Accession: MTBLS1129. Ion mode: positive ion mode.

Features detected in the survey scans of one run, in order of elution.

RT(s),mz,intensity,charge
481,714.505,2.9e3,-
482,422.304,2.6e3,-
482,770.574,4.8e3,-
482,818.605,3.9e3,1
482,720.576,3.5e3,-
482,824.555,4.1e3,-
482,904.474,3.4e3,-
482,422.298,3.1e3,-
483,889.524,1.2e4,1
483,560.404,5.3e3,1
483,466.535,4.6e3,1
483,538.423,7.9e3,1
483,706.589,7.0e3,-
483,217.107,5.4e3,-
483,560.409,5.4e3,1
483,428.333,4.4e3,1
483,522.389,3.6e3,-
483,865.516,3.1e3,1
484,540.533,1.6e4,1
484,774.606,6.8e3,1
484,166.103,4.2e3,-
484,445.335,3.3e3,-
484,890.535,4.7e3,-
485,719.549,4.0e3,-
485,564.438,6.3e3,1
485,818.597,2.7e3,1
485,820.522,1.5e4,1
485,728.578,6.7e3,-
485,692.522,2.9e3,-
486,433.270,1.2e4,1
486,713.444,4.1e3,-
486,364.262,2.8e3,-
486,586.420,2.8e3,1
486,395.219,1.7e4,1
486,495.245,7.9e3,-
486,582.368,5.8e3,-
486,626.394,4.5e3,1
486,167.990,2.7e3,-
486,770.499,5.1e3,-
486,822.526,4.0e3,-
486,764.529,3.7e3,-
486,718.539,1.0e4,-
486,686.540,7.4e3,1
486,692.507,3.9e3,-
486,218.151,2.9e3,-
486,670.420,2.8e3,-
487,413.264,8.7e3,-
487,236.070,5.0e3,-
487,691.497,4.1e3,-
487,339.287,5.8e3,-
487,400.304,3.2e3,-
488,568.371,4.6e3,1
488,546.391,1.2e4,1
488,642.514,1.0e4,1
488,647.472,5.7e3,1
489,625.390,1.4e4,-
489,872.536,1.2e4,1
489,339.182,7.6e3,1
489,856.576,6.3e3,1
489,764.539,3.9e3,-
489,796.588,3.9e3,-
489,783.071,3.6e3,-
489,740.523,1.5e4,1
489,804.839,1.4e4,-
489,850.551,1.3e4,1
489,265.253,1.3e4,1
489,380.208,1.1e4,1
489,603.442,9.0e3,1
489,745.476,6.4e3,-
489,792.574,5.8e3,-
489,599.499,5.6e3,1
489,425.212,5.4e3,-
489,714.504,4.1e3,1
489,764.528,4.0e3,-
489,814.568,3.4e3,-
489,898.551,3.4e3,1
489,700.491,3.0e3,-
489,283.261,2.8e3,-
489,824.550,2.8e3,-
489,598.487,1.1e4,-
489,769.573,5.9e3,-
489,136.021,4.8e3,-
489,848.540,3.2e3,1
490,681.580,6.7e3,1
490,236.073,5.1e3,-
490,166.099,3.6e3,-
490,681.570,6.7e3,-
490,713.442,3.8e3,-
490,559.416,7.7e3,-
491,197.173,1.9e4,-
491,554.461,1.2e4,1
491,217.107,4.6e3,-
491,692.518,3.4e3,-
491,158.154,2.6e3,-
491,383.202,8.1e3,-
491,651.567,4.6e3,1
491,515.391,9.8e3,-
491,770.571,4.5e3,-
492,510.437,9.9e3,1
492,217.104,5.4e3,-
492,516.388,5.3e3,1
492,471.363,1.2e4,-
492,472.363,7.1e3,-
493,428.336,6.1e3,1
493,719.624,5.1e3,-
493,466.407,4.5e3,-
493,427.337,1.1e4,-
493,512.502,8.0e3,1
493,359.240,5.5e3,-
493,236.070,5.1e3,-
493,794.583,3.3e3,-
494,279.092,1.5e4,-
494,383.313,6.4e3,-
494,354.285,6.2e3,-
494,285.297,4.8e3,-
494,473.297,1.4e4,1
494,451.317,1.3e4,1
494,692.522,2.7e3,-
495,149.081,4.2e3,-
495,494.564,1.3e4,1
496,742.544,4.4e3,-
496,217.104,6.0e3,-
496,357.137,5.9e3,1
497,794.595,2.6e3,-
497,217.107,5.8e3,-
498,336.324,6.5e3,1
498,236.070,5.1e3,-
498,229.141,7.7e3,-
498,236.073,4.9e3,-
498,568.429,5.0e3,1
499,610.574,8.1e3,1
500,230.141,2.7e3,-
501,247.167,3.9e3,1
502,217.104,5.8e3,-
502,341.304,4.8e3,1
502,312.089,4.0e3,-
503,355.066,2.6e3,-
503,766.566,1.4e4,1
503,633.147,4.6e3,1
503,371.104,2.7e3,-
503,355.070,2.7e3,-
504,371.098,3.0e3,1
504,218.151,2.6e3,-
505,727.578,4.1e3,-
506,150.102,3.7e3,-
506,165.112,2.8e3,-
506,166.102,4.6e3,-
507,166.106,5.3e3,-
507,522.595,1.5e4,1
507,217.104,6.0e3,-
507,776.585,4.2e3,-
508,663.452,1.4e4,-
508,708.502,9.9e3,1
508,685.434,6.0e3,-
508,737.514,4.0e3,1
509,236.070,4.6e3,-
509,688.534,1.4e4,1
509,693.490,7.2e3,1
510,644.507,1.8e4,1
510,649.462,1.3e4,1
510,167.996,5.1e3,-
510,316.933,4.8e3,-
511,600.482,1.7e4,1
511,427.306,4.6e3,-
511,471.331,3.2e3,-
511,752.518,2.9e3,-
511,517.385,1.7e4,1
511,556.455,1.3e4,1
511,473.358,5.1e3,1
511,638.608,4.4e3,1
511,584.485,3.9e3,1
512,540.462,3.4e3,-
512,217.104,5.5e3,-
512,512.431,4.5e3,1
513,744.570,2.8e3,-
513,166.102,4.6e3,-
514,577.419,4.1e3,-
514,744.560,2.7e3,-
514,109.076,4.1e3,-
515,261.133,5.5e3,-
515,413.470,5.0e3,-
515,429.239,3.5e3,1
515,831.565,3.3e3,-
516,149.022,7.3e3,-
518,147.931,7.4e3,-
519,220.023,4.9e3,1
519,383.203,2.7e3,-
519,234.040,1.6e4,-
520,582.369,2.7e3,-
520,459.298,4.7e3,-
520,248.055,3.6e3,-
521,550.627,8.3e3,1
521,166.103,4.3e3,-
524,706.536,5.0e3,-
525,321.314,3.8e3,-
527,248.055,3.4e3,-
528,217.104,4.8e3,-
528,236.070,3.4e3,-
530,312.324,7.7e3,1
531,734.566,3.5e3,-
531,236.073,2.8e3,1
532,734.561,3.3e3,-
532,441.297,2.8e3,1
534,217.104,4.3e3,-
535,520.508,6.6e3,1
536,236.070,2.7e3,-
538,217.107,4.3e3,-
538,166.103,3.8e3,-
540,312.329,8.9e3,-
540,393.212,8.3e3,-
540,310.314,7.0e3,-
540,280.098,6.2e3,-
540,316.932,5.8e3,-
540,133.064,2.8e3,-
540,382.323,2.7e3,-
541,217.104,4.3e3,-
541,706.535,3.8e3,-
543,734.556,3.3e3,-
544,217.107,3.9e3,-
548,734.566,3.0e3,-
549,786.596,5.5e3,-
552,785.585,4.9e3,-
554,217.104,4.6e3,-
555,149.931,1.5e4,-
557,147.931,1.4e4,-
557,236.073,2.8e3,1
561,359.239,2.8e3,-
562,236.073,2.8e3,-
565,359.243,2.8e3,-
567,236.070,2.9e3,-
570,194.154,8.9e3,-
570,312.329,8.7e3,-
570,310.313,6.4e3,-
570,212.070,6.3e3,-
570,167.993,5.8e3,-
570,140.999,5.7e3,-
570,280.096,4.2e3,-
570,179.066,3.1e3,-
571,125.084,2.0e4,-
571,279.092,7.3e3,-
571,166.104,5.2e3,-
571,444.329,3.1e3,1
572,450.291,2.7e3,1
573,553.389,6.5e3,1
573,531.406,3.0e3,-
577,620.433,3.3e3,-
579,248.055,3.3e3,-
580,236.073,3.5e3,-
581,220.023,4.7e3,1
583,236.070,3.5e3,-
584,236.073,3.5e3,-
585,429.372,3.4e3,1
586,832.582,3.0e3,-
590,217.107,7.4e3,-
592,236.073,3.7e3,-
593,416.364,2.7e3,1
594,123.091,1.1e4,-
596,217.104,8.4e3,-
597,220.023,4.6e3,-
597,450.290,2.8e3,-
600,832.577,3.1e3,1
600,332.335,1.5e4,-
600,393.215,9.5e3,-
600,280.099,8.5e3,-
600,312.327,7.7e3,-
600,140.999,5.1e3,-
600,167.993,5.1e3,-
600,382.317,3.2e3,-
601,493.313,1.1e4,-
601,217.104,9.6e3,-
601,413.263,3.2e3,-
601,361.237,3.2e3,-
602,236.070,4.8e3,1
603,761.592,2.7e3,-
604,832.585,3.1e3,-
606,808.580,5.1e3,-
606,722.549,2.7e3,1
608,236.070,4.4e3,-
610,558.482,3.5e3,-
610,361.231,3.1e3,-
610,518.493,2.9e3,1
610,248.055,3.1e3,-
610,217.104,8.4e3,-
612,137.107,3.4e3,-
613,236.073,5.1e3,-
613,220.023,4.8e3,-
614,217.104,9.1e3,-
615,236.070,4.4e3,-
615,806.563,2.9e3,1
615,247.167,2.7e3,-
617,226.948,3.3e3,-
622,217.101,7.9e3,-
624,236.073,4.8e3,-
625,229.142,6.2e3,-
625,581.372,4.0e3,-
626,229.139,6.4e3,-
627,247.167,2.7e3,-
629,194.153,7.1e3,-
629,164.118,2.6e3,-
630,338.346,8.9e3,-
630,141.002,8.5e3,-
630,393.210,7.2e3,-
630,280.099,7.1e3,-
630,310.312,6.3e3,-
630,133.068,3.6e3,-
630,382.316,2.9e3,-
631,111.091,1.3e4,1
631,138.102,7.0e3,-
631,150.102,6.1e3,-
631,274.273,3.0e3,-
631,109.076,5.2e3,-
632,97.075,6.8e3,-
632,149.081,4.6e3,-
632,199.189,3.2e3,1
633,199.187,3.4e3,-
634,185.114,8.3e3,-
634,229.139,8.2e3,-
634,279.092,7.6e3,1
634,337.105,3.0e3,-
635,149.931,1.0e4,-
635,301.076,5.8e3,1
635,326.876,5.0e3,1
635,447.906,3.4e3,-
635,338.340,3.4e3,-
635,361.235,1.7e4,1
635,236.070,1.3e4,-
635,359.240,1.3e4,1
635,121.966,1.2e4,-
635,217.107,1.1e4,-
635,713.442,9.3e3,-
635,189.113,6.0e3,-
635,123.963,5.5e3,-
635,254.138,5.0e3,-
635,425.214,4.6e3,1
635,441.297,4.6e3,-
635,204.123,4.2e3,-
635,191.129,3.7e3,-
635,62.930,3.0e3,-
635,316.930,2.9e3,-
635,148.087,9.7e3,-
635,576.410,7.5e3,1
635,110.071,5.3e3,-
635,162.102,3.9e3,-
635,177.114,3.8e3,-
635,207.124,3.8e3,-
636,393.208,1.4e4,-
636,872.545,1.4e4,-
636,797.512,1.3e4,-
636,880.579,1.1e4,-
636,291.889,8.7e3,-
636,897.543,4.8e3,-
636,858.594,1.6e4,-
636,912.521,1.4e4,-
636,738.525,1.0e4,-
636,721.471,9.5e3,-
636,860.613,7.4e3,-
636,500.277,3.1e3,-
636,494.810,2.0e4,-
636,764.058,1.6e4,1
636,786.884,1.4e4,-
636,776.550,1.4e4,-
636,793.069,1.3e4,-
636,750.041,1.2e4,-
636,385.902,1.1e4,-
636,257.939,1.0e4,-
636,737.033,8.3e3,-
636,868.534,8.3e3,-
636,240.965,7.6e3,-
636,778.061,7.5e3,-
636,476.751,7.1e3,-
636,744.044,7.0e3,-
636,223.987,6.8e3,-
636,859.612,6.1e3,-
636,762.029,5.5e3,-
636,695.457,5.2e3,-
636,532.376,3.1e3,-
636,702.543,2.0e4,-
636,575.500,1.8e4,1
636,689.554,1.7e4,1
636,364.258,1.6e4,-
636,378.755,1.6e4,-
636,410.763,1.5e4,2
636,476.312,1.5e4,-
636,404.783,1.5e4,-
636,426.319,1.5e4,1
636,383.787,1.4e4,2
636,405.785,1.3e4,2
636,361.272,1.3e4,-
636,339.220,1.2e4,-
636,797.623,1.2e4,-
636,336.219,1.2e4,-
636,838.625,1.1e4,-
636,369.742,1.0e4,-
636,490.812,1.0e4,-
636,331.842,1.0e4,-
636,385.278,1.0e4,-
636,416.788,9.9e3,1
636,450.735,9.5e3,-
636,477.756,9.3e3,-
636,395.758,8.9e3,2
